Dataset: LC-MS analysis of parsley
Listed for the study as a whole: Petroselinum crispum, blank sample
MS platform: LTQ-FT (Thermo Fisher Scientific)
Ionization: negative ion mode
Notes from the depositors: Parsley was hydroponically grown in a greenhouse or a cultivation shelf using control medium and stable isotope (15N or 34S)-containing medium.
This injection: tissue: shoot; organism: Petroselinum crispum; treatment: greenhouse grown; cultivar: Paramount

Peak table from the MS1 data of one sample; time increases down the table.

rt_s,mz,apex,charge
3112,805.3302,2.4e4,1
3112,883.2868,2.0e4,1
3112,763.2451,1.9e4,1
3112,584.2652,1.9e4,-
3115,989.2574,5.4e4,1
3115,899.2831,2.3e4,1
3117,1005.2515,3.6e4,1
3117,575.2715,2.7e4,1
3121,905.3653,4.7e4,1
3121,889.3707,3.7e4,1
3121,765.1881,2.6e4,1
3123,995.3402,9.4e4,1
3123,803.2769,1.9e4,1
3125,937.3141,2.6e4,-
3125,585.2192,2.5e4,1
3127,1257.4472,2.1e4,-
3129,767.2038,1.9e4,1
3131,581.6117,3.4e4,-
3131,647.1984,3.1e4,1
3134,577.2872,2.7e4,1
3136,1153.2695,9.7e4,1
3136,941.4603,8.5e4,1
3136,1139.3836,5.9e4,1
3136,1099.3879,5.0e4,1
3136,813.3758,3.8e4,1
3136,1097.3721,3.7e4,1
3136,526.2184,3.2e4,-
3136,650.0360,2.9e4,-
3136,751.2118,2.9e4,1
3136,510.2196,2.7e4,-
3136,613.9241,2.5e4,-
3136,717.2036,2.3e4,1
3136,480.4592,2.3e4,-
3136,690.6624,2.1e4,-
3136,736.7052,2.0e4,-
3136,181.0721,2.0e4,-
3136,1211.3105,1.9e4,1
3138,1297.3109,7.3e4,1
3138,587.1413,6.4e4,1
3138,1355.3524,5.9e4,1
3138,933.4705,3.6e4,1
3138,526.2341,3.0e4,-
3138,661.1778,2.5e4,1
3138,480.4764,2.2e4,-
3138,635.2562,2.2e4,1
3138,1053.3831,2.0e4,-
3138,483.2008,1.9e4,-
3140,581.6331,3.0e4,-
3140,650.0521,2.8e4,-
3140,613.9393,2.2e4,-
3140,917.4602,2.1e4,1
3140,1239.2692,2.0e4,1
3140,736.7222,1.8e4,-
3142,577.2146,5.9e4,1
3142,1173.4256,5.5e4,1
3142,533.2244,3.5e4,1
3142,971.3403,3.5e4,1
3142,1115.3828,2.6e4,1
3144,669.1464,4.3e4,1
3144,632.1565,1.9e4,2
3147,907.2877,9.6e4,1
3147,797.2295,7.7e4,1
3147,1043.2304,3.7e4,1
3147,1073.3727,2.0e4,1
3149,610.1622,2.4e4,2
3153,1241.2850,4.1e4,1
3153,1117.3988,2.7e4,1
3155,353.1607,2.7e4,-
3155,581.5988,2.5e4,-
3157,1413.3959,2.7e4,1
3157,789.2822,1.9e4,1
3157,579.2300,1.8e4,1
3159,941.2721,7.7e4,1
3159,1141.3992,7.0e4,1
3159,650.0435,2.2e4,-
3159,1343.3164,2.1e4,1
3159,1443.3691,2.0e4,1
3161,845.3813,6.2e4,1
3161,1091.3252,5.8e4,1
3161,650.0340,2.2e4,-
3161,397.1506,1.8e4,1
3164,353.1608,6.0e4,1
3164,795.3074,2.5e4,1
3166,1207.2790,6.8e4,1
3166,527.2437,5.4e4,1
3166,819.2139,4.6e4,1
3168,559.1462,4.6e4,2
3168,603.1358,3.9e4,2
3168,581.1412,3.5e4,2
3168,713.3022,2.3e4,1
3168,969.2302,1.9e4,-
3171,709.1617,7.3e4,1
3171,383.1351,4.1e4,1
3173,699.2499,3.8e4,1
3173,681.1671,2.4e4,-
3175,781.1976,5.5e4,1
3175,577.2871,2.9e4,1
3178,791.2034,9.7e4,1
3178,747.2138,2.3e4,1
3178,509.2245,1.9e4,-
